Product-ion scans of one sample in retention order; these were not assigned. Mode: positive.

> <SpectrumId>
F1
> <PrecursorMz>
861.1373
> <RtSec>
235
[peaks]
(861.1306; 100)
(843.9192; 27)
(542.5895; 19)
(747.4828; 19)
(632.9881; 19)
(670.9918; 18)
(651.0650; 18)
(253.1358; 18)
(192.0847; 17)
(673.2593; 17)
(769.2590; 16)
(825.7124; 16)
(577.8734; 16)
(662.0108; 16)
(686.3461; 16)
(840.0430; 16)
(845.1150; 16)
(856.9160; 16)
(475.4555; 14)
(648.1011; 13)
(718.7532; 13)
(324.1855; 13)
(764.0521; 13)
(838.6378; 13)
(361.1275; 13)
(822.9843; 13)
(686.0337; 13)
(835.8884; 13)
(639.9238; 12)
(667.3613; 12)
(744.0032; 12)
(745.1694; 12)
(843.0994; 12)
(688.9421; 12)
(606.8027; 11)
//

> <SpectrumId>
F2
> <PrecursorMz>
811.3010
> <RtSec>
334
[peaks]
(425.1359; 100)
(426.1350; 24)
(737.0999; 16)
(427.1350; 15)
(184.0698; 14)
(175.0355; 14)
(635.0145; 13)
(163.0553; 13)
(424.4948; 13)
(162.0769; 12)
(429.8647; 12)
(725.9330; 12)
(555.0694; 12)
(428.1560; 12)
(675.0392; 11)
(176.0656; 11)
(367.2346; 10)
(605.1628; 10)
(132.9837; 10)
(586.7711; 10)
(642.9136; 10)
(257.1299; 10)
(290.0479; 10)
(311.9897; 10)
(629.5013; 10)
(630.9086; 10)
(204.0856; 10)
(578.1691; 10)
(166.9646; 10)
(409.1595; 9)
(410.1603; 9)
(425.4168; 9)
(691.9656; 9)
(722.2261; 9)
(425.2333; 9)
(566.2434; 9)
//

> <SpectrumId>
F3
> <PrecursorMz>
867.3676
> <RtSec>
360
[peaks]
(453.1665; 100)
(455.1713; 25)
(454.1706; 24)
(437.1926; 11)
(158.0857; 8)
(100.9525; 7)
(553.2123; 7)
(418.2034; 6)
(207.9921; 6)
(163.0301; 6)
(454.4664; 6)
(661.1161; 5)
(454.7462; 5)
(541.9462; 5)
(699.1490; 5)
(184.0756; 4)
(517.9005; 4)
(456.1079; 4)
(524.6903; 4)
(393.3159; 4)
(438.1893; 4)
(508.4529; 4)
(546.9556; 4)
(453.2510; 4)
(701.7374; 4)
(140.0700; 4)
(754.4831; 4)
(575.2435; 4)
(749.0001; 4)
(111.0814; 4)
(452.1302; 4)
(423.2226; 4)
(454.2334; 4)
(845.6932; 4)
(750.9545; 3)
(764.9261; 3)
//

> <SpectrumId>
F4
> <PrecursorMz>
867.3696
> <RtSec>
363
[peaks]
(453.1677; 100)
(454.1703; 27)
(455.1681; 13)
(437.1939; 5)
(456.1687; 3)
(360.8175; 2)
(152.9713; 2)
(355.0110; 2)
(747.4932; 2)
(439.1861; 2)
(341.3210; 1)
(137.8414; 1)
(410.3859; 1)
(438.1930; 1)
(393.3156; 1)
(413.0319; 1)
(453.2722; 1)
(604.5274; 1)
(337.9506; 1)
(282.0832; 1)
(456.8975; 1)
(452.4034; 1)
(639.1039; 1)
(765.3433; 1)
(371.2723; 1)
(452.0579; 1)
(343.1363; 1)
(89.1138; 1)
(204.0885; 1)
(249.1004; 1)
(265.0054; 1)
(332.0456; 1)
(369.1190; 1)
(491.1830; 1)
(607.1500; 1)
(636.6538; 1)
//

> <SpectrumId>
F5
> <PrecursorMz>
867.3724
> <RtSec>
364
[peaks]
(453.1677; 100)
(454.1685; 29)
(455.1702; 16)
(437.1891; 5)
(605.5641; 3)
(456.1688; 3)
(406.9381; 2)
(456.7191; 2)
(515.5865; 2)
(276.1618; 2)
(276.9519; 2)
(182.0153; 2)
(229.1276; 2)
(375.1203; 2)
(333.9174; 2)
(450.8458; 2)
(754.9904; 2)
(652.7192; 2)
(297.8252; 2)
(344.0331; 2)
(135.0065; 2)
(369.7380; 2)
(224.1318; 2)
(336.9064; 2)
(395.6807; 2)
(420.4337; 2)
(647.0789; 2)
(453.8754; 1)
(458.9266; 1)
(490.1748; 1)
(457.1610; 1)
(263.3028; 1)
(675.1946; 1)
(760.4678; 1)
(634.9498; 1)
(305.8477; 1)
//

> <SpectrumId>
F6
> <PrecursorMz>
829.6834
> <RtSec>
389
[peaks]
(184.0745; 100)
(185.0803; 17)
(627.5239; 12)
(135.0020; 12)
(268.0173; 11)
(729.0493; 11)
(240.9824; 11)
(691.6688; 11)
(284.2914; 11)
(511.9284; 10)
(180.1351; 10)
(264.2684; 10)
(552.8480; 10)
(595.0544; 10)
(350.8177; 9)
(610.4174; 9)
(398.1682; 9)
(542.7380; 9)
(399.0890; 9)
(548.8495; 9)
(588.7962; 9)
(186.0769; 8)
(221.0873; 8)
(355.0976; 8)
(498.8350; 8)
(547.1139; 8)
(631.6288; 8)
(577.1046; 8)
(737.3385; 8)
(282.2873; 8)
(632.1385; 8)
(689.6522; 8)
(758.2666; 8)
(465.0542; 7)
(628.5800; 7)
(653.1568; 7)
//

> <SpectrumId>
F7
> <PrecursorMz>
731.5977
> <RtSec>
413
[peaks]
(184.0736; 100)
(672.1973; 16)
(87.0987; 15)
(141.0740; 15)
(146.9830; 15)
(340.2938; 15)
(185.0721; 14)
(525.0273; 14)
(363.9853; 14)
(339.2798; 13)
(529.3038; 13)
(61.9082; 13)
(731.6061; 13)
(262.1076; 13)
(480.7541; 13)
(366.2986; 12)
(448.7550; 12)
(292.3481; 12)
(367.3380; 12)
(633.5760; 12)
(424.1636; 11)
(589.5342; 11)
(729.2744; 11)
(345.2697; 11)
(524.2441; 11)
(592.5788; 11)
(308.2967; 10)
(446.9965; 10)
(555.9790; 10)
(668.3323; 10)
(486.8667; 10)
(573.2999; 10)
(448.0015; 10)
(669.6537; 10)
(135.1151; 9)
(137.1329; 9)
//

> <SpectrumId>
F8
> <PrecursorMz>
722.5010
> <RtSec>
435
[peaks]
(184.0737; 100)
(579.5145; 21)
(361.2672; 20)
(605.5568; 19)
(138.0539; 18)
(542.4822; 17)
(578.5280; 17)
(145.0804; 17)
(89.0594; 17)
(123.0092; 17)
(149.1285; 17)
(173.1315; 16)
(349.2369; 16)
(666.4791; 16)
(153.1264; 15)
(719.5742; 15)
(663.1979; 15)
(291.2411; 14)
(366.1349; 13)
(589.3458; 13)
(112.1230; 13)
(186.0741; 13)
(267.1716; 13)
(555.4259; 13)
(242.2832; 12)
(362.9884; 12)
(625.0261; 12)
(720.5876; 12)
(69.9110; 11)
(219.2201; 11)
(291.0037; 11)
(443.2470; 11)
(147.1132; 11)
(162.0518; 11)
(185.0804; 11)
(283.2833; 11)
//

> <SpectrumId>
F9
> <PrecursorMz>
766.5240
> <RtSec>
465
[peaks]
(184.0730; 100)
(467.3741; 27)
(628.5370; 23)
(341.3085; 23)
(627.5244; 19)
(164.0090; 16)
(181.1182; 16)
(589.4785; 15)
(603.5414; 15)
(295.2295; 14)
(185.0774; 14)
(109.1104; 12)
(121.1009; 12)
(167.1062; 12)
(268.1540; 11)
(268.7273; 11)
(542.4894; 11)
(590.4849; 11)
(468.3786; 11)
(591.4716; 11)
(133.1055; 10)
(186.0851; 10)
(326.1752; 10)
(342.3028; 10)
(201.1235; 10)
(136.8747; 10)
(483.3840; 10)
(125.0927; 10)
(507.3913; 10)
(137.0120; 10)
(278.2088; 10)
(165.1283; 9)
(603.5073; 9)
(193.9380; 9)
(273.9533; 9)
(577.5070; 9)
//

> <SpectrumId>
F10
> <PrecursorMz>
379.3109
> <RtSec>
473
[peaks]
(379.3116; 100)
(182.0816; 35)
(184.0720; 16)
(195.0915; 16)
(266.0193; 12)
(343.2386; 11)
(112.9031; 11)
(184.0998; 11)
(114.0636; 10)
(183.0897; 10)
(125.1059; 10)
(206.1070; 10)
(159.0017; 9)
(121.0985; 9)
(209.1231; 9)
(210.9640; 9)
(124.1096; 8)
(221.0457; 8)
(95.0029; 8)
(196.0947; 7)
(359.3423; 7)
(377.1753; 7)
(319.2294; 6)
(361.3314; 6)
(346.1418; 6)
(362.1745; 6)
(210.0123; 5)
(219.1171; 5)
(264.2811; 5)
(107.0869; 4)
(168.0788; 4)
(201.8880; 4)
//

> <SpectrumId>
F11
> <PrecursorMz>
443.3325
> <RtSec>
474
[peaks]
(443.3338; 100)
(95.0881; 19)
(399.3665; 19)
(399.2950; 17)
(274.2095; 16)
(164.9314; 16)
(275.1419; 15)
(278.0777; 15)
(276.2311; 15)
(184.0673; 14)
(211.0852; 14)
(372.3532; 14)
(266.2754; 14)
(440.3303; 14)
(149.9792; 13)
(255.1257; 13)
(291.2001; 13)
(245.1069; 13)
(325.3028; 13)
(243.2834; 13)
(424.1018; 13)
(155.0039; 13)
(157.0300; 12)
(165.0310; 12)
(218.9610; 12)
(140.0628; 12)
(359.2408; 12)
(203.0419; 11)
(344.1547; 11)
(374.3851; 11)
(145.1019; 11)
(208.9247; 11)
(161.0914; 10)
(226.1044; 10)
(306.1814; 10)
(189.0358; 10)
//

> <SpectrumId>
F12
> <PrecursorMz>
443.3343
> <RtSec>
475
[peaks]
(443.3330; 100)
(272.3299; 10)
(176.0654; 10)
(301.2138; 9)
(133.0870; 8)
(184.0727; 8)
(303.1005; 8)
(138.0865; 8)
(264.2810; 8)
(296.1636; 7)
(158.0231; 7)
(280.2766; 7)
(299.0580; 7)
(425.2653; 7)
(204.1709; 7)
(295.1894; 7)
(365.3022; 6)
(430.3142; 6)
(200.0252; 6)
(359.1806; 6)
(287.9326; 6)
(389.2968; 6)
(215.0401; 6)
(341.3027; 5)
(139.8394; 4)
(316.1256; 4)
//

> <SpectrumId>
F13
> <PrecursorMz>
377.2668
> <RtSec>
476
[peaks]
(195.0900; 100)
(195.1158; 45)
(359.3470; 38)
(360.3500; 34)
(242.1133; 32)
(320.3389; 32)
(152.0559; 31)
(143.9980; 30)
(235.1519; 30)
(353.1861; 30)
(111.1108; 29)
(209.1118; 29)
(197.1039; 28)
(146.0495; 28)
(155.0834; 26)
(196.0977; 26)
(362.1636; 24)
(279.1798; 23)
(182.0853; 22)
(316.0978; 19)
(344.2549; 19)
(184.0676; 15)
(169.0753; 15)
//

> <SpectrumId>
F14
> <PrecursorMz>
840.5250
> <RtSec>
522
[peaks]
(184.0711; 100)
(783.5710; 25)
(577.5201; 21)
(784.5582; 18)
(782.5659; 17)
(124.9969; 16)
(780.5985; 16)
(723.4929; 14)
(185.0775; 14)
(262.0493; 13)
(578.5244; 13)
(86.0922; 12)
(654.6176; 11)
(165.1137; 10)
(697.3460; 10)
(780.5609; 10)
(837.6913; 10)
(701.6309; 10)
(146.9804; 10)
(598.1217; 10)
(837.6733; 10)
(543.4131; 9)
(655.5403; 9)
(123.1127; 9)
(396.3567; 9)
(703.6648; 9)
(270.0186; 9)
(777.5762; 9)
(784.6002; 9)
(282.2800; 9)
(305.9795; 9)
(151.1084; 8)
(156.1046; 8)
(278.2831; 8)
(394.2383; 8)
(634.4933; 8)
//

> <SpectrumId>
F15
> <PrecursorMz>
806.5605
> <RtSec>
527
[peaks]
(184.0728; 100)
(146.9792; 11)
(185.0745; 7)
(627.5252; 6)
(86.0968; 6)
(804.5577; 6)
(603.5421; 5)
(745.4749; 5)
(621.4882; 5)
(804.6509; 5)
(751.5168; 4)
(625.4990; 4)
(446.3406; 4)
(77.0365; 4)
(750.5729; 4)
(207.9976; 3)
(662.6369; 3)
(464.4463; 3)
(617.5106; 3)
(749.5021; 3)
(623.5116; 3)
(599.5040; 3)
(186.0901; 3)
(113.0594; 3)
(626.5075; 3)
(274.1864; 3)
(806.5532; 3)
(186.0712; 3)
(122.1112; 3)
(599.5331; 3)
(417.2562; 3)
(575.5098; 3)
(750.5208; 3)
(761.5806; 3)
(466.3360; 3)
(602.5250; 3)
//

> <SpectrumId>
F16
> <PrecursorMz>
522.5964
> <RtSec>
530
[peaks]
(522.5961; 100)
(272.1724; 14)
(309.9110; 13)
(141.0644; 12)
(282.2735; 12)
(191.0116; 12)
(127.0860; 12)
(140.0599; 12)
(268.3001; 11)
(168.1432; 10)
(505.9185; 10)
(257.2543; 9)
(381.1852; 9)
(229.0583; 9)
(520.5601; 9)
(291.1357; 9)
(466.8685; 9)
(455.3987; 8)
(349.2514; 8)
(184.0700; 8)
(118.0876; 8)
(356.3155; 8)
(426.2578; 8)
(519.4482; 8)
(381.3716; 8)
(286.1408; 7)
(383.3423; 7)
(310.2751; 7)
(351.3424; 7)
(519.4890; 7)
(270.3128; 7)
(478.3463; 7)
(481.5166; 6)
(462.1900; 6)
(466.2888; 5)
(405.2435; 5)
//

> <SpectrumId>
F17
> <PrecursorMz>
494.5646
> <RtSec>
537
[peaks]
(494.5660; 100)
(242.2820; 12)
(351.9132; 9)
(336.1992; 8)
(184.0719; 8)
(298.3402; 7)
(242.2369; 7)
(312.3308; 7)
(465.4228; 7)
(231.1694; 6)
(343.2412; 6)
(242.2585; 6)
(283.1228; 6)
(199.0482; 6)
(324.3216; 5)
(454.2885; 5)
(270.3170; 5)
(454.8734; 5)
(269.1021; 5)
(271.2782; 5)
(399.7882; 5)
(315.8114; 5)
(412.3378; 5)
(270.2773; 5)
(271.3339; 5)
(158.0282; 4)
(229.2241; 4)
(162.0493; 4)
(379.2012; 4)
(382.4022; 4)
(433.2847; 4)
(439.8012; 4)
//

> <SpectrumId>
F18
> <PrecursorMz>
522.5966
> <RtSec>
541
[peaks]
(522.5967; 100)
(302.1396; 11)
(82.0679; 10)
(155.0017; 10)
(270.3199; 10)
(95.0825; 9)
(262.2494; 8)
(381.3334; 8)
(184.8911; 8)
(271.3176; 8)
(209.0802; 8)
(184.0703; 7)
(249.9643; 7)
(292.2158; 7)
(305.1497; 7)
(295.2035; 7)
(334.2776; 6)
(247.1687; 6)
(334.3103; 6)
(263.2419; 6)
(520.5494; 6)
(520.4735; 6)
(408.4398; 6)
(257.2484; 6)
(494.5333; 6)
(377.2220; 5)
(185.0831; 5)
(478.3905; 5)
(394.1208; 5)
(420.1327; 5)
(402.3840; 5)
(134.0199; 5)
(519.5488; 4)
(198.2190; 4)
(407.3558; 4)
(503.4096; 4)
//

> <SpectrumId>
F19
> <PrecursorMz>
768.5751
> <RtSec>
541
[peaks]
(184.0738; 100)
(623.5048; 48)
(627.5433; 44)
(709.5175; 41)
(629.5596; 37)
(628.5384; 35)
(624.5005; 32)
(626.5158; 27)
(625.5203; 25)
(711.5206; 22)
(760.5843; 20)
(631.5572; 19)
(754.6013; 19)
(753.5665; 19)
(756.5569; 17)
(697.4789; 17)
(630.6201; 16)
(186.0851; 16)
(330.2880; 16)
(577.5126; 15)
(766.5599; 15)
(723.4884; 15)
(765.5162; 15)
(233.1504; 13)
(297.2632; 13)
(606.5583; 13)
(741.5663; 12)
(143.0834; 12)
(708.5133; 12)
(711.5718; 12)
(756.5258; 12)
(761.5983; 12)
(269.2293; 11)
(300.2628; 11)
(755.6415; 11)
(339.3046; 11)
//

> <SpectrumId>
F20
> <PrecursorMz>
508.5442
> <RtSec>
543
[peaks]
(508.5441; 100)
(256.2621; 15)
(284.2900; 7)
(184.0725; 5)
(506.5353; 4)
(257.3019; 3)
(363.0257; 3)
(257.2593; 3)
(436.2348; 3)
(275.1944; 3)
(324.2672; 3)
(371.1685; 3)
(278.1736; 3)
(215.0428; 3)
(378.0091; 3)
(483.0048; 3)
(202.0798; 3)
(331.0897; 3)
(484.2813; 3)
(88.0734; 3)
(102.0900; 3)
(282.3144; 2)
(284.0662; 2)
(140.0650; 2)
(312.3266; 2)
(506.5755; 2)
(291.3627; 2)
(410.4258; 2)
(252.2664; 2)
(507.0320; 2)
(285.2904; 2)
(286.3087; 2)
(477.8373; 2)
(478.3285; 2)
(256.2157; 2)
(312.2985; 2)
//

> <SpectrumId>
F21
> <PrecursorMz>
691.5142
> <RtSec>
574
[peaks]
(184.0720; 100)
(691.5155; 83)
(689.5063; 46)
(688.4835; 21)
(329.2412; 20)
(374.3012; 16)
(227.1263; 15)
(135.1106; 14)
(237.2294; 13)
(389.3092; 13)
(186.0742; 13)
(419.3631; 13)
(575.5016; 13)
(576.5319; 12)
(540.6885; 12)
(551.4917; 12)
(353.2683; 11)
(251.8158; 11)
(607.9154; 11)
(458.5399; 11)
(630.5930; 11)
(353.2198; 11)
(384.3322; 11)
(397.2328; 11)
(339.3010; 10)
(404.3683; 10)
(688.5903; 10)
(409.2719; 10)
(483.3531; 10)
(550.4763; 10)
(688.6547; 10)
(319.1481; 10)
(454.3354; 10)
(549.4802; 10)
(505.3524; 10)
(673.4921; 10)
//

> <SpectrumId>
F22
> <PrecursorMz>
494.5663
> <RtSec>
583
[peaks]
(494.5668; 100)
(362.1930; 3)
(363.2013; 3)
(270.3141; 2)
(242.2529; 2)
(405.8360; 1)
(490.1440; 1)
(309.0972; 1)
(104.1028; 1)
(242.2856; 1)
(86.1073; 1)
(307.1328; 1)
(106.0611; 1)
(229.9715; 1)
(312.3244; 1)
(457.2091; 1)
(325.9065; 1)
(431.8715; 1)
(121.1011; 1)
(85.1003; 1)
(410.9875; 1)
(309.1776; 1)
(173.0325; 1)
(285.3084; 1)
(184.0733; 1)
(345.7581; 1)
(401.2331; 1)
(418.2596; 1)
(444.0520; 1)
(130.1205; 1)
(310.7000; 1)
(361.1945; 1)
(138.0893; 1)
(243.2806; 1)
(419.2497; 1)
(447.3716; 1)
//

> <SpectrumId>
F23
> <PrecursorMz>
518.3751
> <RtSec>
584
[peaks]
(361.1941; 100)
(185.0726; 68)
(249.0674; 65)
(362.1971; 65)
(314.2913; 59)
(125.0974; 58)
(270.3105; 54)
(165.0647; 52)
(462.4009; 49)
(255.1265; 47)
(417.2500; 47)
(150.1355; 45)
(244.2091; 44)
(395.3221; 44)
(305.1303; 43)
(518.3767; 43)
(237.1073; 42)
(287.3199; 42)
(256.2581; 41)
(329.2525; 41)
(368.1164; 41)
(493.9110; 41)
(189.1048; 40)
(516.4776; 39)
(515.3559; 38)
(354.2035; 37)
(473.3069; 37)
(516.5113; 37)
(387.1477; 36)
(161.1273; 34)
(187.1036; 34)
(515.5309; 34)
(211.1321; 33)
(363.1977; 33)
(215.1807; 32)
(377.2651; 32)
//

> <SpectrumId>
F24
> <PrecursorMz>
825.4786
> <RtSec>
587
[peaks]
(184.0736; 100)
(305.9811; 58)
(821.6025; 20)
(825.4761; 18)
(723.5279; 16)
(810.6736; 16)
(638.5522; 16)
(648.6371; 16)
(306.9785; 15)
(264.2737; 14)
(285.9900; 13)
(618.6075; 13)
(186.0797; 12)
(762.5424; 12)
(685.6001; 11)
(175.0279; 11)
(305.2157; 11)
(178.9445; 11)
(565.2185; 10)
(764.4759; 10)
(345.0188; 10)
(361.2802; 10)
(770.4896; 10)
(91.0725; 10)
(811.6777; 9)
(769.4747; 9)
(767.5311; 9)
(206.9872; 9)
(530.3932; 9)
(630.6260; 9)
(286.0270; 9)
(289.9810; 9)
(303.9864; 9)
(516.3368; 9)
(757.6757; 9)
(319.1268; 8)
//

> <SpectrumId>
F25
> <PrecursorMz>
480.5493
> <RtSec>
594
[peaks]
(480.5510; 100)
(282.3168; 21)
(464.5190; 15)
(153.0377; 14)
(121.0656; 12)
(243.2896; 12)
(478.4113; 12)
(254.2881; 12)
(102.0539; 11)
(205.1320; 11)
(421.3021; 11)
(285.1261; 10)
(337.0266; 10)
(241.2814; 10)
(141.1612; 10)
(184.0699; 10)
(392.2556; 10)
(256.2954; 10)
(422.2737; 10)
(382.3542; 9)
(242.2736; 9)
(226.2150; 9)
(478.5282; 9)
(475.3033; 9)
(105.0681; 8)
(256.2541; 8)
(362.1855; 8)
(251.7868; 8)
(340.3263; 8)
(226.9451; 7)
(380.4210; 7)
(296.2592; 7)
(383.3655; 7)
(437.4899; 7)
(441.3276; 6)
(226.2688; 6)
//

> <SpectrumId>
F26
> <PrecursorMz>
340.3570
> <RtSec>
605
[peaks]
(340.3571; 100)
(143.1668; 11)
(169.1039; 11)
(119.0621; 10)
(88.0756; 9)
(265.2682; 9)
(282.1707; 9)
(216.1001; 8)
(100.0778; 8)
(338.0794; 7)
(326.1576; 6)
(172.1054; 6)
(182.1016; 6)
(264.2687; 6)
(166.0647; 6)
(238.1183; 6)
(284.1242; 5)
(337.9880; 5)
(296.1489; 4)
(338.2951; 4)
(229.1131; 4)
//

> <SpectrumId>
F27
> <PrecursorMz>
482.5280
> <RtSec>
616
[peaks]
(480.5459; 100)
(482.5262; 57)
(280.2998; 18)
(230.2452; 16)
(326.3049; 15)
(464.5207; 15)
(147.0214; 14)
(109.0977; 13)
(336.3677; 13)
(283.1626; 12)
(176.0679; 12)
(281.0324; 12)
(330.8404; 12)
(437.3749; 12)
(478.4375; 12)
(479.1248; 11)
(439.3709; 11)
(364.2921; 10)
(286.3156; 10)
(256.2605; 10)
(257.2989; 10)
(406.3126; 10)
(183.9460; 10)
(226.2479; 10)
(286.2921; 10)
(173.1026; 9)
(436.4926; 9)
(442.3021; 9)
(246.9933; 9)
(209.0999; 8)
(292.2628; 8)
(295.1040; 8)
(380.1342; 8)
(254.2786; 8)
(339.3113; 8)
(438.2678; 7)
//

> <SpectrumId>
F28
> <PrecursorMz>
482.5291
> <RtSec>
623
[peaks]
(480.5511; 100)
(482.5329; 72)
(149.0291; 25)
(336.3575; 22)
(255.2893; 21)
(226.2753; 16)
(97.0660; 15)
(212.2424; 15)
(402.2047; 15)
(258.2729; 15)
(455.2342; 14)
(425.2210; 14)
(228.2332; 14)
(287.3127; 14)
(479.4391; 13)
(464.8058; 12)
(284.3150; 12)
(301.1454; 12)
(254.2842; 11)
(424.9915; 11)
(407.3479; 11)
(326.2943; 11)
(425.9468; 11)
(464.5193; 10)
(465.5284; 10)
(479.7874; 10)
(442.5029; 9)
(340.0741; 9)
(479.5436; 9)
(286.3028; 8)
(372.1584; 8)
(230.2517; 8)
(480.2534; 8)
(341.2923; 7)
(477.3320; 7)
(95.0844; 6)
//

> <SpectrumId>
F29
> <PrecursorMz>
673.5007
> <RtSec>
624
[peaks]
(673.5015; 100)
(671.4835; 23)
(335.2249; 13)
(86.0980; 9)
(585.5354; 9)
(671.6226; 9)
(564.3890; 9)
(305.9073; 8)
(171.1547; 8)
(319.2227; 8)
(521.5853; 8)
(299.2992; 8)
(670.3901; 8)
(670.4570; 8)
(135.1199; 8)
(265.1936; 7)
(339.3230; 7)
(617.5129; 7)
(361.2752; 7)
(515.2308; 7)
(545.3624; 7)
(615.4868; 7)
(252.0556; 7)
(391.2339; 7)
(616.7203; 7)
(563.3883; 7)
(239.2299; 6)
(339.2791; 6)
(574.4242; 6)
(363.2047; 6)
(561.3970; 6)
(115.0744; 6)
(576.5081; 6)
(670.6090; 6)
(127.0839; 6)
(255.2310; 6)
//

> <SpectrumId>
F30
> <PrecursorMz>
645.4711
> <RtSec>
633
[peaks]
(645.4702; 100)
(264.2671; 22)
(389.2307; 17)
(335.2167; 14)
(643.6426; 13)
(313.2732; 11)
(162.0469; 11)
(262.2509; 10)
(587.5352; 10)
(101.0685; 10)
(333.2008; 9)
(306.1229; 9)
(99.0799; 9)
(314.2838; 8)
(121.1053; 8)
(500.3948; 8)
(163.1114; 8)
(623.2936; 8)
(642.5345; 8)
(263.2742; 8)
(280.2505; 8)
(389.2779; 8)
(420.1287; 8)
(643.5476; 8)
(126.0953; 7)
(265.2830; 7)
(177.1170; 7)
(133.1033; 7)
(208.1356; 7)
(250.2442; 7)
(643.4402; 7)
(306.2759; 7)
(383.2691; 6)
(430.8016; 6)
(563.0467; 6)
(391.2415; 6)
//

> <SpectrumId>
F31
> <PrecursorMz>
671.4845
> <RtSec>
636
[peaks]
(671.4827; 100)
(669.5660; 11)
(391.2168; 9)
(646.0371; 7)
(109.1081; 7)
(668.5853; 7)
(221.1675; 7)
(120.0550; 6)
(275.2143; 6)
(391.2442; 6)
(669.3492; 6)
(123.1226; 6)
(285.2435; 6)
(433.3584; 6)
(367.2383; 6)
(629.6607; 6)
(327.3351; 5)
(282.2767; 5)
(299.1128; 5)
(335.2079; 5)
(347.8373; 5)
(541.3484; 5)
(334.1917; 5)
(389.2279; 5)
(617.3113; 5)
(264.2647; 5)
(421.2245; 5)
(538.5308; 5)
(669.6250; 5)
(333.2023; 4)
(493.3782; 4)
(638.1389; 4)
(506.3834; 4)
(533.3720; 4)
(266.2623; 4)
(560.5105; 4)
//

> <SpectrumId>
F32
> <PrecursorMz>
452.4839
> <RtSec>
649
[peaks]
(452.4861; 100)
(256.2656; 21)
(116.1026; 17)
(291.1264; 17)
(362.3419; 17)
(201.2027; 15)
(182.9019; 14)
(88.0741; 13)
(363.3492; 13)
(228.2340; 13)
(450.5136; 12)
(119.0643; 12)
(369.0208; 12)
(100.0758; 12)
(406.3419; 12)
(256.2963; 11)
(226.2521; 11)
(254.2921; 10)
(343.9161; 10)
(338.3391; 10)
(435.2863; 9)
(176.0659; 9)
(293.0289; 9)
(218.9264; 8)
(385.1906; 8)
(411.2494; 8)
(280.1675; 7)
(450.1973; 7)
(282.7354; 7)
(282.3245; 6)
(184.9995; 6)
(394.9308; 6)
//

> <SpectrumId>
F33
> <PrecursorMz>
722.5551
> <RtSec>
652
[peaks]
(722.5551; 100)
(542.4923; 53)
(184.0741; 42)
(666.4807; 38)
(543.4918; 19)
(242.2856; 18)
(720.6314; 16)
(567.3286; 14)
(465.2389; 14)
(135.1199; 13)
(718.8129; 13)
(146.0136; 13)
(289.2502; 13)
(146.9808; 13)
(433.2313; 13)
(107.9734; 13)
(230.1794; 12)
(494.5646; 12)
(450.4289; 12)
(490.5015; 12)
(99.0799; 12)
(249.0759; 12)
(463.2173; 12)
(578.5150; 12)
(719.8127; 12)
(197.1515; 12)
(337.2793; 12)
(661.4390; 12)
(239.2300; 11)
(264.2654; 11)
(308.1750; 11)
(687.6027; 11)
(554.3966; 11)
(683.5585; 11)
(255.2311; 11)
(448.9662; 11)
//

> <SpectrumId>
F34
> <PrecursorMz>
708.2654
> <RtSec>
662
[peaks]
(667.2385; 100)
(669.2366; 76)
(668.2418; 54)
(184.0728; 45)
(651.2090; 19)
(670.2396; 17)
(185.0772; 15)
(708.2651; 12)
(534.5214; 12)
(685.2414; 12)
(456.2354; 12)
(98.9849; 11)
(243.1784; 11)
(293.1816; 11)
(90.0622; 11)
(147.0192; 11)
(706.5060; 10)
(213.1613; 10)
(282.0702; 10)
(693.6201; 10)
(258.1482; 10)
(304.1851; 10)
(612.2851; 10)
(652.2223; 9)
(671.2238; 9)
(704.5674; 9)
(255.2372; 9)
(666.4992; 9)
(705.4286; 9)
(317.0456; 9)
(333.0647; 9)
(433.1176; 9)
(534.3100; 9)
(336.2321; 9)
(415.1075; 9)
(532.2397; 9)
//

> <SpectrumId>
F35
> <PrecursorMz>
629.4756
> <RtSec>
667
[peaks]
(629.4806; 100)
(280.2595; 16)
(193.1392; 16)
(336.2693; 15)
(120.0773; 14)
(247.1037; 14)
(339.2944; 14)
(615.5916; 13)
(373.1875; 12)
(569.4289; 12)
(627.4357; 12)
(299.0659; 12)
(371.2239; 12)
(211.2449; 11)
(300.3048; 11)
(355.3345; 11)
(208.0701; 11)
(317.2127; 11)
(626.6642; 11)
(335.2422; 11)
(281.2969; 10)
(132.9866; 10)
(548.3946; 10)
(593.4083; 10)
(269.8435; 10)
(340.2838; 10)
(396.1844; 10)
(375.2506; 9)
(99.0445; 9)
(626.5199; 9)
(485.3604; 9)
(565.3993; 9)
(261.2241; 8)
(285.0266; 8)
(320.2862; 8)
(627.4805; 8)
//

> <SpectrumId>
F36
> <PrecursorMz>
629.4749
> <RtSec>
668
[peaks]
(629.4763; 100)
(335.2561; 13)
(282.2741; 12)
(151.0966; 11)
(298.2958; 10)
(164.9241; 10)
(174.0484; 10)
(612.6151; 10)
(191.0587; 10)
(189.1757; 9)
(293.2044; 9)
(544.5552; 9)
(104.0053; 9)
(257.2421; 9)
(298.0305; 9)
(617.4216; 9)
(437.9941; 9)
(288.2705; 8)
(374.2321; 8)
(65.0969; 8)
(137.1331; 8)
(588.5341; 8)
(323.7601; 8)
(79.0527; 8)
(313.2733; 8)
(339.2831; 8)
(90.9720; 7)
(55.9525; 7)
(177.1620; 7)
(575.2155; 7)
(575.3966; 7)
(264.2621; 7)
(627.6587; 7)
(405.0403; 7)
(422.7283; 7)
(585.4153; 7)
//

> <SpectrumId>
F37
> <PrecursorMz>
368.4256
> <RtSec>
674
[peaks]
(368.4261; 100)
(324.3276; 45)
(267.2629; 13)
(325.4039; 13)
(109.0751; 12)
(96.0892; 12)
(175.0937; 12)
(161.1094; 11)
(213.1034; 11)
(325.3252; 11)
(95.0573; 11)
(101.0785; 11)
(92.0445; 11)
(213.1255; 11)
(104.0033; 10)
(216.1262; 10)
(366.3750; 10)
(107.0644; 10)
(165.1054; 10)
(249.1605; 10)
(280.1140; 9)
(256.1178; 9)
(162.0443; 9)
(195.0858; 9)
(312.3345; 9)
(198.1183; 9)
(303.0076; 8)
(286.1615; 8)
(108.0869; 8)
(201.1574; 8)
(184.0677; 7)
(271.1671; 7)
(329.1367; 7)
(152.9667; 7)
(330.1942; 6)
(125.9882; 5)
//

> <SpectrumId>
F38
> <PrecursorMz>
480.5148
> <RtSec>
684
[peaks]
(480.5181; 100)
(282.3172; 18)
(162.0518; 14)
(256.2644; 14)
(219.2614; 13)
(200.8574; 12)
(240.2656; 12)
(350.0547; 11)
(268.2971; 11)
(254.2908; 10)
(424.9664; 10)
(109.0999; 10)
(82.0643; 10)
(163.0001; 10)
(464.5214; 9)
(165.0873; 9)
(176.0614; 9)
(218.9995; 9)
(270.3160; 9)
(417.7766; 8)
(102.0922; 8)
(261.8631; 8)
(286.3159; 8)
(227.2060; 8)
(228.2332; 8)
(253.2624; 8)
(324.3680; 8)
(377.2295; 8)
(175.0330; 7)
(297.3041; 7)
(228.2679; 7)
(229.2330; 7)
(241.2756; 7)
(258.2758; 7)
(219.9654; 7)
(257.2641; 7)
//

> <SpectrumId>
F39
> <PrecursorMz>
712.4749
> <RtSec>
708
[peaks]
(576.4939; 100)
(575.5016; 32)
(577.5035; 29)
(342.9844; 25)
(710.6324; 23)
(365.3340; 21)
(293.2266; 20)
(657.5197; 19)
(605.4882; 19)
(397.3858; 18)
(549.4964; 18)
(589.5342; 18)
(175.1491; 17)
(303.1536; 17)
(575.8986; 17)
(576.6483; 17)
(669.6044; 17)
(179.1843; 17)
(239.2396; 16)
(113.1318; 16)
(229.1495; 16)
(643.5869; 16)
(682.5571; 15)
(709.6217; 15)
(380.1707; 15)
(694.6164; 15)
(665.5828; 14)
(431.2112; 14)
(693.5226; 14)
(313.2634; 14)
(527.2814; 14)
(124.0879; 13)
(189.0886; 13)
(199.1330; 13)
(369.3581; 13)
(593.5683; 13)
//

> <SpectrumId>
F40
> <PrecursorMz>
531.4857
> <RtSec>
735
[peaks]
(531.4869; 100)
(162.0520; 18)
(187.0980; 16)
(121.0638; 16)
(299.1239; 14)
(369.3452; 14)
(239.1869; 14)
(151.0966; 14)
(107.9734; 13)
(183.1062; 13)
(359.2002; 13)
(529.0118; 13)
(529.5510; 13)
(351.3805; 12)
(280.2716; 12)
(140.1501; 12)
(415.1889; 12)
(226.9457; 12)
(281.3031; 12)
(528.5403; 12)
(302.1536; 11)
(395.0609; 11)
(489.3882; 11)
(529.3717; 11)
(278.1712; 10)
(342.2552; 10)
(283.2569; 10)
(337.9660; 10)
(529.5149; 10)
(113.0555; 10)
(158.9844; 10)
(158.9594; 9)
(233.0777; 9)
(256.9184; 9)
(82.0968; 9)
(334.3105; 9)
//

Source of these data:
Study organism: Homo sapiens
Mass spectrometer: maXis
Preparation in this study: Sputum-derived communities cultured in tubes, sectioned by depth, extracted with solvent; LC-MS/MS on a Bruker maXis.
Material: sputum culture section
Treatment: tobramycin
Project: 3D WinCF Tubes
